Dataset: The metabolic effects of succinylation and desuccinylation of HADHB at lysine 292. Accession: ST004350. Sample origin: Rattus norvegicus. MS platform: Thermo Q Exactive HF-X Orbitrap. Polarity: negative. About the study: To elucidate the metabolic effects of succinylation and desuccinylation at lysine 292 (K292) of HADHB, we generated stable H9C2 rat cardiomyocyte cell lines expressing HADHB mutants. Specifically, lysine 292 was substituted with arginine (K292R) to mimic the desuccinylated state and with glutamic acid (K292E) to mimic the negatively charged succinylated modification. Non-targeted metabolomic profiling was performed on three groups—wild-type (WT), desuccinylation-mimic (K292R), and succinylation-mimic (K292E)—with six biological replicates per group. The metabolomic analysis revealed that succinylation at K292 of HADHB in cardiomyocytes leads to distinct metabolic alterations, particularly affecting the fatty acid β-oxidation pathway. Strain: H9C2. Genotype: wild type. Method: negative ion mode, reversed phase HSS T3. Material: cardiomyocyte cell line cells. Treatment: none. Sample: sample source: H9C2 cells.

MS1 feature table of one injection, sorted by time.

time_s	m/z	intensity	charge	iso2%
268	176.0917	5.8e5	-	-
268	358.1330	5.2e5	-	-
268	201.0248	5.1e5	-	-
268	632.2836	5.0e5	-	-
268	99.9247	4.4e5	-	-
268	283.1542	4.4e5	-	-
269	299.0255	1.7e6	-	-
269	183.9913	1.7e6	-	-
269	104.0342	8.2e5	-	-
269	327.1391	4.1e5	-	-
269	255.1228	2.5e6	-	-
269	116.0342	1.8e6	-	-
269	189.0180	8.1e5	-	-
269	191.0733	5.2e5	-	-
269	115.0583	4.9e5	-	-
269	165.0314	4.5e5	-	-
270	208.0067	2.5e6	-	-
270	158.0893	9.8e5	-	-
270	134.9423	8.9e5	-	-
270	294.4797	8.4e5	-	-
270	229.1435	8.1e5	-	-
270	180.9776	7.5e5	-	-
270	180.9883	7.5e5	-	-
270	125.0592	7.1e5	-	-
270	153.0910	5.3e5	-	-
271	524.2068	1.8e6	-	-
271	211.0965	1.2e6	-	-
272	256.2351	3.9e6	-	-
272	157.0500	8.7e5	-	-
272	236.9706	6.8e5	-	-
272	182.9801	6.9e5	-	-
273	144.9905	7.7e5	-	-
274	150.4828	3.4e6	-	-
274	322.9925	3.4e6	-	-
274	149.5208	3.1e6	-	-
274	251.0917	2.0e6	-	-
274	269.9602	1.6e6	-	-
275	277.0155	3.8e6	-	-
275	225.0247	3.7e6	-	-
275	207.9598	2.4e6	-	-
275	108.0206	2.0e6	-	-
275	294.1475	1.9e6	-	-
275	154.0133	1.5e6	-	-
275	151.9907	1.5e6	-	-
275	250.1440	1.3e6	-	-
275	862.9223	1.2e6	-	-
275	185.9775	1.1e6	-	-
275	102.0550	9.6e5	-	-
275	224.0278	5.6e6	-	-
275	225.0071	3.4e6	-	-
276	217.0023	3.5e6	-	-
276	442.0152	9.7e5	-	-
276	132.9906	8.1e5	-	-
277	299.0255	3.4e6	1	-
277	243.0616	1.0e6	-	-
277	190.1160	7.8e5	-	-
277	97.0648	5.8e5	-	-
278	225.0617	4.3e6	-	-
278	554.2155	2.2e6	-	-
278	255.0658	1.5e6	-	-
278	144.0655	9.9e5	-	-
278	289.0094	7.1e5	-	-
278	229.0613	1.6e6	-	-
278	720.8689	1.5e6	-	-
278	225.1486	1.2e6	-	-
278	162.8382	7.6e5	-	-
279	181.1223	1.3e6	-	-
279	112.9891	6.2e5	-	-
280	155.0702	3.3e6	-	-
280	168.1022	1.9e6	-	-
280	291.0607	1.5e6	-	-
280	269.1391	1.5e6	-	-
280	223.0954	1.4e6	-	-
280	316.1581	1.3e6	-	-
280	322.1658	1.1e6	-	-
280	209.0661	5.1e5	-	-
280	242.0796	4.9e5	-	-
281	177.0549	5.4e6	-	-
281	208.9831	1.2e6	-	-
281	127.1118	1.0e6	-	-
281	271.1162	7.2e5	-	-
281	193.0841	6.5e5	-	-
281	260.9753	5.6e5	-	-
281	117.0335	1.0e6	-	-
281	133.0647	8.5e5	-	-
281	225.0891	7.7e5	-	-
281	478.1691	5.3e5	-	-
281	251.1280	4.2e5	-	-
282	431.0687	2.9e6	1	-
282	415.0929	2.9e6	1	-
282	219.1051	2.6e6	-	-
282	391.0498	2.0e6	-	-
282	369.0667	1.7e6	-	-
282	231.1236	1.2e6	-	-
282	393.0468	1.1e6	-	-
282	160.8413	8.6e5	-	-
282	256.9942	6.9e5	-	-
282	93.0335	6.5e5	-	-
282	179.0703	6.4e5	-	-
282	180.9888	6.2e5	-	-
282	259.1174	5.9e5	-	-
282	172.0981	5.3e5	-	-
282	111.0439	5.0e5	-	-
283	255.1226	1.6e6	-	-
283	340.1221	1.6e6	-	-
283	139.1114	1.6e6	-	-
283	453.0515	1.3e6	-	-
283	169.0495	9.7e5	-	-
283	75.0077	8.6e5	-	-
283	371.0639	7.1e5	-	-
283	107.0491	5.2e5	-	-
283	83.2720	5.0e5	-	-
283	116.0422	5.0e5	-	-
284	168.0296	4.8e6	-	-
284	145.0607	8.9e5	-	-
284	318.5891	7.4e5	-	-
284	273.1339	6.9e5	-	-
284	176.0917	6.1e5	-	-
284	143.0202	5.9e5	-	-
284	113.9879	5.3e5	-	-
284	153.0059	5.1e5	-	-
284	302.5328	4.9e5	-	-
284	181.0089	4.7e5	-	-
284	103.0024	4.2e5	-	-
284	700.1355	1.2e6	-	-
284	460.2109	9.6e5	-	-
284	99.0440	8.5e5	-	-
284	127.0136	5.1e5	-	-
284	132.0292	4.5e5	-	-
284	282.0561	4.4e5	-	-
285	277.1075	2.2e6	-	-
285	281.1394	1.8e6	-	-
285	229.1434	1.3e6	-	-
285	342.1476	8.1e5	-	-
285	231.0578	6.2e5	-	-
285	285.1704	5.1e5	-	-
286	179.0341	7.3e5	-	-
286	147.0288	7.3e5	-	-
287	180.0296	2.8e6	-	-
287	110.0235	4.6e5	-	-
287	187.1335	3.5e6	-	-
287	99.0078	1.2e6	-	-
287	198.0401	8.0e5	-	-
287	153.0910	6.8e5	-	-
287	427.1894	4.4e5	-	-
287	253.0913	4.3e5	-	-
287	362.0468	4.3e5	-	-
288	279.1239	2.4e6	-	-
288	260.1047	9.3e5	-	-
288	208.9301	6.5e5	-	-
288	96.9757	5.6e5	-	-
288	243.1588	4.6e5	-	-
288	136.0985	4.6e5	-	-
289	492.1235	1.9e6	1	-
289	259.1124	1.0e6	-	-
289	192.9575	7.2e5	-	-
289	191.1069	5.1e5	-	-
289	177.0398	4.7e5	-	-
289	149.0235	4.7e5	-	-
290	285.0335	3.3e6	-	-
290	223.0821	7.1e5	-	-
290	236.0951	6.7e5	-	-
290	155.1066	5.6e5	-	-
290	201.9564	4.7e5	-	-
290	193.0985	1.9e6	-	-
290	193.0895	7.6e5	-	-
290	108.9009	5.7e5	-	-
290	194.9876	4.5e5	-	-
291	287.1393	2.4e6	-	-
291	434.1304	9.3e5	-	-
292	253.1436	2.2e6	-	-
292	186.1659	1.8e6	-	-
292	207.1409	1.5e6	-	-
292	184.1043	1.1e6	-	-
292	157.0123	8.9e5	-	-
292	284.1328	8.7e5	-	-
292	302.1067	7.7e5	-	-
292	173.1084	6.9e5	-	-
292	127.1431	6.8e5	-	-
292	289.0089	6.6e5	-	-
292	141.0547	6.6e5	-	-
292	509.2904	5.9e5	-	-
292	529.9484	5.0e5	-	-
292	235.0996	5.0e5	-	-
292	140.0344	4.7e5	-	-
293	361.0421	1.8e6	-	-
293	241.2163	1.7e6	-	-
293	154.0913	1.5e6	-	-
293	299.0957	8.9e5	-	-
293	146.9820	8.6e5	-	-
293	524.9290	7.1e5	-	-
293	702.2465	6.8e5	-	-
293	255.0688	6.7e5	-	-
293	174.9458	5.8e5	-	-
293	344.9779	4.3e5	-	-
293	122.0236	8.9e5	-	-
293	121.0383	7.1e5	-	-
293	112.9981	6.7e5	-	-
293	130.0580	6.2e5	-	-
293	188.1003	6.1e5	-	-
